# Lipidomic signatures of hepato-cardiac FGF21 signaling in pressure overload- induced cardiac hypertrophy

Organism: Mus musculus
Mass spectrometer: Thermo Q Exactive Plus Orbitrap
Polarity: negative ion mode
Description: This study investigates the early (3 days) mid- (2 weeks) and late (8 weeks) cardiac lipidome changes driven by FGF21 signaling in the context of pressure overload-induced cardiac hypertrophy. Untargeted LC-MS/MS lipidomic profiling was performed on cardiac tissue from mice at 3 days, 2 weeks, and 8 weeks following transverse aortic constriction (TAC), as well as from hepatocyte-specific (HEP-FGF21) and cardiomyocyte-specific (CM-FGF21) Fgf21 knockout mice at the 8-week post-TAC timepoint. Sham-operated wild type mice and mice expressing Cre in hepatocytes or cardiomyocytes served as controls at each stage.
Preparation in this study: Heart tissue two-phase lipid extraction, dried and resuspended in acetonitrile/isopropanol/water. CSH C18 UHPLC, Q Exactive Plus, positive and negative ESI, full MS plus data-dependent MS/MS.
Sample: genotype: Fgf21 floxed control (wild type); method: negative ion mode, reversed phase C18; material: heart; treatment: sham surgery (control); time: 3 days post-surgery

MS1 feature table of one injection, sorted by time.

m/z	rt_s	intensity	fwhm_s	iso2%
525.0191	393	1.1e5	9	-
437.0236	393	1.0e5	25	-
611.0343	393	9.6e4	10	-
212.9972	393	9.5e4	6	-
289.0118	393	8.9e4	17	-
515.0517	393	7.6e4	9	-
517.0314	393	7.5e4	18	-
499.0402	393	7.4e4	5	-
409.0311	393	7.3e4	8	-
187.1060	393	7.3e4	21	-
211.0014	393	7.0e4	3	-
527.0521	393	6.8e4	10	-
427.0215	393	6.4e4	14	-
315.0279	393	6.3e4	17	-
607.0594	393	6.3e4	10	-
431.0164	393	6.2e4	6	-
187.9772	394	1.5e5	8	-
342.8556	394	1.1e5	14	-
267.0064	394	1.0e5	7	-
720.4984	394	1.0e5	6	-
746.5060	394	9.2e4	10	-
255.0262	394	8.3e4	11	-
276.9916	394	8.2e4	20	-
435.0277	394	8.1e4	9	-
198.9409	394	7.8e4	15	-
401.0428	394	7.0e4	21	-
344.9984	394	6.9e4	10	-
581.0442	394	6.6e4	19	-
204.9886	394	6.3e4	15	-
822.5676	394	1.4e5	10	-
778.5395	394	1.2e5	7	-
202.9929	394	9.7e4	25	-
533.0427	394	9.0e4	22	-
657.0567	394	7.9e4	12	-
297.1628	394	7.7e4	23	-
645.0378	394	6.9e4	7	-
264.9910	394	6.3e4	22	-
1025.5074	395	1.6e5	12	-
519.0272	395	9.7e4	23	-
319.0025	395	9.0e4	19	-
